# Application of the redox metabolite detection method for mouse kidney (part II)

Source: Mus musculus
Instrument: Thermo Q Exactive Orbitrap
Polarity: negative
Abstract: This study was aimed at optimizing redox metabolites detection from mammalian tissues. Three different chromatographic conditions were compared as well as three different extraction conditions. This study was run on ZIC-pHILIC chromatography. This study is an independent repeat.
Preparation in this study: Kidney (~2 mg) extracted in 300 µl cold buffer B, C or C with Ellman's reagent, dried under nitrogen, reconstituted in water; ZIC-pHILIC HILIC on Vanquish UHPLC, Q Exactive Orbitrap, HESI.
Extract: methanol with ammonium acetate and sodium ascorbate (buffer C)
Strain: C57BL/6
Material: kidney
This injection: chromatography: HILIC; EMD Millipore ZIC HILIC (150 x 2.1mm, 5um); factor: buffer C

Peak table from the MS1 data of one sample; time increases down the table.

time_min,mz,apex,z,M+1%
6.44,215.067,8.7e4,-,-
6.47,353.037,3.7e5,-,-
6.47,199.016,1.1e5,-,-
6.47,200.174,7.9e4,-,-
6.49,359.039,4.0e5,-,-
6.49,395.060,1.7e5,-,-
6.49,191.011,1.6e5,-,-
6.49,259.964,8.3e4,-,-
6.49,258.044,7.8e4,-,-
6.52,136.040,7.0e5,-,-
6.52,376.066,2.9e5,-,-
6.52,185.013,2.7e5,-,-
6.52,375.034,1.9e5,-,-
6.52,222.978,1.4e5,-,-
6.52,125.900,7.4e4,-,-
6.52,117.056,7.3e4,-,-
6.54,371.052,3.7e5,1,16
6.54,421.183,3.3e5,1,28
6.54,381.021,2.5e5,-,-
6.54,78.959,1.9e5,-,-
6.54,390.049,1.6e5,-,-
6.54,216.099,1.2e5,-,-
6.54,464.189,1.2e5,1,40
6.54,402.061,1.1e5,-,-
6.54,436.069,1.1e5,-,-
6.54,144.111,9.6e4,-,-
6.54,408.060,8.7e4,1,8
6.54,133.087,8.5e4,-,-
6.54,228.205,8.4e4,-,-
6.54,523.073,7.9e4,-,-
6.56,406.112,8.9e4,-,-
6.57,76.970,6.4e5,-,-
6.57,242.078,3.2e5,1,9
6.57,385.035,2.7e5,-,-
6.57,110.985,2.7e5,-,-
6.57,408.047,8.4e4,-,-
6.59,155.046,4.5e5,-,-
6.59,393.035,3.4e5,-,-
6.59,381.032,1.8e5,1,22
6.59,249.150,1.3e5,-,-
6.59,239.140,1.1e5,-,-
6.59,72.970,9.5e4,-,-
6.59,294.179,9.0e4,-,-
6.59,135.045,8.5e4,-,-
6.59,337.032,7.8e4,1,6
6.59,305.045,7.5e4,-,-
6.61,288.996,1.0e5,-,-
6.62,399.031,3.8e5,-,-
6.62,199.098,2.9e5,-,-
6.62,836.156,1.3e5,-,-
6.64,417.572,2.9e5,1,12
6.64,221.067,2.9e5,-,-
6.64,191.027,2.2e5,-,-
6.64,129.024,1.8e5,-,-
6.64,223.046,1.3e5,-,-
6.64,191.008,1.3e5,-,-
6.64,425.004,8.4e4,-,-
6.64,607.044,7.7e4,-,-
6.64,415.005,7.3e4,-,-
6.67,344.035,1.7e5,2,35
6.67,143.035,1.3e5,-,-
6.67,200.020,1.1e5,-,-
6.67,404.168,9.6e4,-,-
6.67,159.066,9.1e4,-,-
6.67,100.004,7.1e4,-,-
6.67,114.020,7.1e4,-,-
6.69,217.108,6.0e5,-,-
6.69,316.152,3.6e5,1,24
6.69,135.031,3.0e5,-,-
6.69,222.098,1.3e5,-,-
6.69,134.047,1.3e5,-,-
6.69,418.073,1.2e5,-,-
6.69,171.066,1.1e5,-,-
6.69,158.046,1.0e5,-,-
6.69,160.950,9.8e4,-,-
6.69,169.087,8.3e4,-,-
6.69,239.060,8.1e4,-,-
6.69,223.028,8.0e4,-,-
6.72,189.088,2.8e5,-,-
6.72,205.160,1.5e5,-,-
6.72,350.110,1.4e5,1,26
6.72,157.572,1.1e5,-,-
6.72,173.026,9.6e4,-,-
6.72,435.090,8.9e4,-,-
6.72,131.035,8.6e4,-,-
6.72,275.021,7.1e4,-,-
6.74,405.029,7.1e5,1,13
6.74,293.114,4.4e5,1,15
6.74,96.978,3.6e5,-,-
6.74,261.055,3.3e5,1,12
6.74,217.016,2.1e5,-,-
6.74,387.018,2.0e5,1,19
6.74,261.006,1.8e5,-,-
6.74,108.050,1.2e5,-,-
6.74,363.074,1.2e5,-,-
6.74,380.157,1.2e5,-,-
6.74,155.108,1.2e5,-,-
6.74,421.003,1.1e5,-,-
6.74,218.112,1.0e5,-,-
6.74,252.994,9.7e4,-,-
6.74,228.975,9.0e4,-,-
6.74,149.995,8.7e4,-,-
6.74,267.098,8.5e4,-,-
6.74,423.040,8.2e4,-,-
6.74,125.900,7.5e4,-,-
6.74,185.082,7.4e4,-,-
6.74,361.039,7.2e4,1,7
6.76,343.029,1.4e5,-,-
6.77,213.002,3.5e5,-,-
6.77,129.014,2.1e5,-,-
6.77,228.124,1.6e5,-,-
6.77,150.042,1.2e5,-,-
6.77,153.031,1.0e5,-,-
6.77,111.020,8.2e4,-,-
6.79,293.997,3.1e5,-,-
6.79,191.012,2.9e5,-,-
6.79,304.068,2.2e5,-,-
6.79,129.025,1.9e5,-,-
6.79,235.170,1.4e5,-,-
6.79,129.023,1.3e5,-,-
6.82,372.971,2.8e5,1,21
6.82,280.069,1.3e5,1,18
6.82,299.136,1.1e5,-,-
6.82,180.034,1.1e5,-,-
6.82,213.077,1.0e5,-,-
6.82,295.995,8.1e4,-,-
6.82,371.975,7.9e4,-,-
6.82,228.205,7.5e4,-,-
6.84,76.970,6.8e5,-,-
6.84,187.098,5.1e5,-,-
6.84,146.082,1.6e5,-,-
6.84,93.045,8.9e4,-,-
6.84,284.268,7.4e4,-,-
6.87,152.023,2.1e5,-,-
6.87,325.042,1.8e5,1,16
6.87,135.031,1.7e5,-,-
6.87,197.987,7.9e4,-,-
6.87,425.077,7.7e4,-,-
6.89,343.054,2.7e5,-,-
6.89,149.046,1.8e5,-,-
6.89,102.056,1.4e5,-,-
6.89,108.020,8.7e4,-,-
6.89,232.028,8.6e4,-,-
6.91,305.030,1.9e5,-,-
6.91,215.067,1.4e5,-,-
6.91,258.703,7.2e4,-,-
6.94,103.999,2.5e5,-,-
6.94,121.041,8.1e4,-,-
6.94,305.005,7.6e4,-,-
6.94,113.061,7.5e4,-,-
6.96,233.078,1.4e5,-,-
6.96,367.005,1.4e5,-,-
6.96,366.051,9.1e4,-,-
6.99,174.978,4.3e5,-,-
6.99,346.027,2.7e5,-,-
6.99,384.061,2.5e5,1,16
6.99,233.030,1.3e5,-,-
6.99,242.008,1.2e5,-,-
6.99,96.985,9.3e4,-,-
6.99,214.970,9.0e4,-,-
6.99,119.050,8.3e4,-,-
6.99,208.046,7.2e4,-,-
7.01,171.103,6.7e5,-,-
7.01,173.057,3.8e5,-,-
7.01,348.995,1.3e5,-,-
7.01,328.981,1.2e5,-,-
7.01,132.067,1.0e5,-,-
7.01,298.093,7.8e4,-,-
7.04,168.078,7.6e5,1,8
7.04,228.051,6.8e5,-,-
7.04,285.998,3.5e5,-,-
7.04,327.012,3.1e5,1,15
7.04,175.072,2.8e5,-,-
7.04,244.046,1.5e5,-,-
7.04,275.041,1.0e5,-,-
7.06,302.161,3.0e5,-,-
7.06,393.083,2.9e5,1,15
7.06,236.005,2.6e5,-,-
7.06,204.034,1.2e5,-,-
7.09,177.041,1.9e5,-,-
7.09,128.072,1.2e5,-,-
7.09,159.066,1.2e5,-,-
7.11,105.019,7.0e5,-,-
7.11,122.086,2.3e5,-,-
7.11,265.057,1.3e5,-,-
7.11,348.030,7.6e4,-,-
7.14,145.014,7.6e5,-,-
7.14,159.030,3.5e5,-,-
7.14,215.020,1.6e5,-,-
7.14,287.994,1.4e5,1,16
7.14,308.081,7.8e4,-,-
7.14,338.110,7.2e4,-,-
7.14,237.041,7.2e4,-,-
7.16,188.939,9.4e4,-,-
7.16,140.978,8.1e4,-,-
7.16,94.984,7.1e4,-,-
7.19,215.093,1.2e5,-,-
7.21,242.080,5.0e5,1,8
7.21,321.047,2.1e5,-,-
7.21,122.968,2.0e5,-,-
7.21,174.072,1.4e5,-,-
7.21,437.087,9.2e4,-,-
7.23,259.057,8.5e4,-,-
7.24,786.160,3.4e5,1,21
7.24,254.034,2.9e5,1,9
7.24,305.045,2.4e5,-,-
7.24,152.981,2.2e5,-,-
7.24,349.151,1.8e5,1,27
7.24,185.155,1.0e5,-,-
7.24,274.130,7.7e4,-,-
7.26,87.131,1.3e5,-,-
7.26,210.034,9.6e4,-,-
7.29,806.136,2.8e5,1,31
7.29,305.032,1.4e5,-,-
7.29,87.129,1.1e5,-,-
7.29,197.987,7.6e4,-,-
7.31,497.072,1.1e5,-,-
7.31,406.044,8.6e4,-,-
7.31,260.089,7.9e4,-,-
7.31,125.900,7.5e4,-,-
7.31,302.055,7.2e4,-,-
7.34,179.056,3.1e5,-,-
7.34,219.032,1.6e5,-,-
7.34,410.564,9.6e4,2,29
7.34,255.032,8.1e4,3,50
7.34,346.056,7.5e4,-,-
7.36,398.058,2.7e5,1,19
7.36,330.047,1.8e5,-,-
7.36,455.098,1.7e5,1,22
7.36,320.043,1.0e5,-,-
7.36,228.013,1.0e5,-,-
7.36,208.993,8.7e4,-,-
7.36,313.004,8.5e4,-,-
7.36,267.066,8.5e4,-,-
7.38,149.046,1.7e5,-,-
7.38,303.139,7.4e4,-,-
7.38,284.125,7.4e4,-,-
7.40,297.047,2.3e5,-,-
7.41,195.571,2.0e5,2,33
7.41,120.070,1.8e5,-,-
7.41,393.154,1.8e5,-,-
7.41,366.086,8.9e4,-,-
7.41,98.025,8.7e4,-,-
7.43,302.136,4.8e5,-,-
7.43,292.544,2.9e5,-,-
7.43,179.002,1.4e5,-,-
7.43,143.071,1.4e5,-,-
7.46,157.087,2.1e5,-,-
7.46,233.030,2.0e5,1,3
7.46,196.029,1.1e5,-,-
7.46,134.047,9.1e4,-,-
7.48,586.097,6.2e5,1,19
7.48,88.040,3.8e5,-,-
7.48,127.999,2.9e5,-,-
7.48,202.049,2.1e5,-,-
7.48,131.046,1.9e5,-,-
7.48,204.030,1.9e5,-,-
7.48,118.015,1.5e5,-,-
7.48,267.109,1.1e5,-,-
7.48,217.108,9.6e4,-,-
7.48,208.035,9.0e4,-,-
7.48,390.982,8.5e4,-,-
7.48,255.110,7.2e4,-,-
7.51,162.041,5.9e5,-,-
7.51,218.031,4.5e5,-,-
7.51,190.094,4.2e5,-,-
7.51,172.958,2.7e5,-,-
7.51,300.040,1.4e5,-,-
7.51,364.053,1.1e5,1,23
7.51,380.048,8.7e4,-,-
7.51,150.564,8.7e4,-,-
7.51,114.020,7.9e4,-,-
7.51,174.041,7.4e4,-,-
7.53,283.069,6.4e5,1,12
7.53,187.109,3.6e5,-,-
7.53,169.850,1.8e5,-,-
7.53,351.075,1.2e5,-,-
7.53,412.110,1.0e5,-,-
7.53,198.954,9.3e4,-,-
7.53,273.029,8.3e4,-,-
7.56,171.030,1.5e5,-,-
7.56,403.061,1.5e5,1,5
7.56,259.046,1.1e5,-,-
7.56,404.045,8.5e4,-,-
7.56,132.030,8.4e4,-,-
7.58,151.997,2.7e5,-,-
7.58,382.063,2.4e5,1,19
7.58,460.077,9.3e4,-,-
7.58,303.036,8.7e4,-,-
7.58,189.052,7.7e4,-,-
7.58,387.019,7.6e4,-,-
7.58,393.092,7.1e4,-,-
7.60,289.104,2.6e5,1,15
7.61,167.852,1.5e5,-,-
7.61,141.092,1.2e5,-,-
7.61,146.018,1.1e5,-,-
7.61,300.009,9.8e4,-,-
7.61,252.935,9.6e4,-,-
7.61,216.099,7.6e4,-,-
7.61,386.035,7.1e4,-,-
7.61,302.007,7.1e4,-,-
7.63,271.960,8.2e4,-,-
7.63,80.917,2.8e5,-,-
7.63,78.919,2.3e5,-,-
7.63,185.082,1.3e5,-,-
7.63,222.765,1.2e5,-,-
7.63,400.155,1.2e5,1,10
7.63,347.135,1.1e5,-,-
7.63,224.763,1.1e5,-,-
7.63,323.079,1.0e5,1,26
7.63,234.062,9.1e4,-,-
7.63,254.933,7.6e4,-,-
7.63,222.044,7.2e4,-,-
7.66,191.039,2.4e5,-,-
7.66,159.066,1.3e5,-,-
7.66,140.919,1.2e5,-,-
7.66,86.025,8.4e4,-,-
7.66,336.990,7.3e4,-,-
7.66,269.962,7.2e4,-,-
7.68,95.980,4.0e5,-,-
7.68,376.050,2.3e5,-,-
7.68,359.024,2.1e5,1,22
7.68,362.987,1.8e5,-,-
7.68,217.119,1.4e5,-,-
7.68,432.083,1.3e5,1,9
7.68,116.983,1.2e5,-,-
7.68,178.815,1.1e5,-,-
7.68,201.041,1.0e5,-,-
7.68,378.049,9.8e4,1,8
7.68,142.917,9.6e4,-,-
7.71,163.016,4.1e5,-,-
7.71,377.034,3.3e5,-,-
7.71,381.048,2.1e5,1,18
7.71,345.027,2.0e5,-,-
7.71,380.065,1.4e5,-,-
7.71,125.900,1.3e5,-,-
7.71,228.088,1.1e5,-,-
7.71,111.020,9.4e4,-,-
7.71,176.817,7.2e4,-,-
7.73,141.067,2.9e5,-,-
7.73,175.061,2.2e5,-,-
7.73,344.976,1.2e5,1,6
7.73,424.056,1.1e5,-,-
7.76,359.048,4.7e5,1,16
7.76,159.078,2.0e5,-,-
7.76,377.059,1.5e5,-,-
7.76,418.183,1.1e5,-,-
7.76,332.147,8.5e4,-,-
7.78,277.086,2.9e5,-,-
7.78,287.052,2.2e5,-,-
7.78,362.042,2.2e5,-,-
7.78,535.053,1.3e5,1,9
7.78,125.900,1.3e5,-,-
7.78,370.063,1.2e5,-,-
7.78,395.045,1.1e5,-,-
7.78,103.000,1.1e5,-,-
7.78,446.991,9.5e4,-,-
7.78,335.022,8.0e4,-,-
7.78,117.056,7.7e4,-,-
7.78,224.763,7.2e4,-,-
7.80,163.017,7.1e5,-,-
7.80,266.998,4.0e5,-,-
7.80,400.110,2.5e5,1,21
7.80,261.150,1.9e5,-,-
7.80,315.034,1.6e5,-,-
7.80,141.017,1.6e5,-,-
7.80,362.054,1.4e5,-,-
7.80,364.042,1.3e5,-,-
7.80,431.031,1.1e5,-,-
7.80,240.051,1.0e5,-,-
7.80,128.997,9.4e4,-,-
7.83,373.063,3.5e5,-,-
7.83,384.115,3.3e5,1,14
7.83,353.036,3.1e5,1,13
7.83,116.035,2.0e5,-,-
7.83,365.013,1.8e5,-,-
7.83,163.081,1.1e5,-,-
7.83,357.057,1.1e5,-,-
7.83,414.071,9.2e4,-,-
7.83,217.108,8.9e4,-,-
7.83,246.109,8.4e4,-,-
7.85,510.144,1.7e5,-,-
7.85,142.999,5.0e5,-,-
7.85,266.002,1.6e5,-,-
7.85,354.068,1.5e5,-,-
7.85,189.021,1.4e5,-,-
7.85,256.059,1.2e5,-,-
7.85,319.140,1.1e5,-,-
7.85,492.158,9.1e4,-,-
7.85,291.053,8.1e4,-,-
7.85,279.065,7.8e4,-,-
7.85,300.120,7.3e4,-,-
7.88,488.162,6.9e5,-,-
7.88,332.057,5.4e5,1,23
7.88,369.014,4.5e5,1,18
7.88,369.099,4.1e5,-,-
7.88,185.007,3.4e5,-,-
7.88,336.062,1.9e5,-,-
7.88,154.999,1.7e5,-,-
7.88,351.074,1.3e5,-,-
